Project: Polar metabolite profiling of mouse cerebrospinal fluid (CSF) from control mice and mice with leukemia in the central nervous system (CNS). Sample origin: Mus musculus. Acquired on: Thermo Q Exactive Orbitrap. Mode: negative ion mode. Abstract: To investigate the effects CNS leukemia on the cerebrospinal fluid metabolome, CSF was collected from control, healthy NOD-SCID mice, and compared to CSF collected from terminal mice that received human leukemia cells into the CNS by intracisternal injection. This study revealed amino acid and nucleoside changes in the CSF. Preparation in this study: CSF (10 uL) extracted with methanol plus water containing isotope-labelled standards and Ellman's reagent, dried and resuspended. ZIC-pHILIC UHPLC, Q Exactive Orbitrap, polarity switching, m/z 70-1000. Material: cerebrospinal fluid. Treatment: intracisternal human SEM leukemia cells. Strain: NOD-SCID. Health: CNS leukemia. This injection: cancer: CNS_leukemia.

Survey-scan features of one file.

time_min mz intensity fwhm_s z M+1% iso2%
3.80 618.957 4.7e6 24 - - -
3.80 339.961 2.6e6 26 1 25 -
3.80 394.757 1.2e6 14 - - -
3.80 824.911 5.2e6 38 - - -
3.80 156.959 5.1e6 43 - - -
3.80 293.968 3.2e6 27 - - -
3.80 127.004 2.3e6 19 - - -
3.80 153.007 1.7e6 24 - - -
3.80 153.989 1.4e6 14 - - -
3.80 156.966 1.3e6 19 - - -
3.80 855.889 1.2e6 22 - - -
3.80 229.035 1.2e6 14 - - -
3.80 211.073 1.0e6 16 - - -
3.80 105.022 9.6e5 8 - - -
3.80 257.869 8.5e5 5 - - -
3.80 293.953 5.0e5 6 - - -
3.83 106.996 5.1e6 8 - - -
3.83 289.954 4.6e6 32 - - -
3.83 136.004 2.9e6 35 - - -
3.83 255.063 2.2e6 5 - - -
3.83 167.005 1.8e6 6 - - -
3.83 83.014 1.7e6 14 - - -
3.83 185.960 1.6e6 22 - - -
3.83 184.062 1.2e6 11 - - -
3.83 155.963 1.2e6 9 - - -
3.83 257.959 7.1e5 6 - - -
3.85 348.012 5.5e5 13 - - -
3.86 212.965 4.3e6 21 - - -
3.86 395.942 1.9e6 13 - - -
3.86 399.960 9.7e5 8 - - -
3.86 178.988 8.8e5 6 - - -
3.86 291.949 8.3e5 9 - - -
3.86 323.982 7.6e5 5 - - -
3.87 384.944 1.5e6 36 - - -
3.88 395.173 2.5e6 8 - - -
3.88 394.763 1.6e6 7 - - -
3.88 115.004 1.4e6 14 - - -
3.88 156.996 1.1e6 6 - - -
3.88 620.954 1.1e6 5 - - -
3.88 185.046 1.0e6 6 - - -
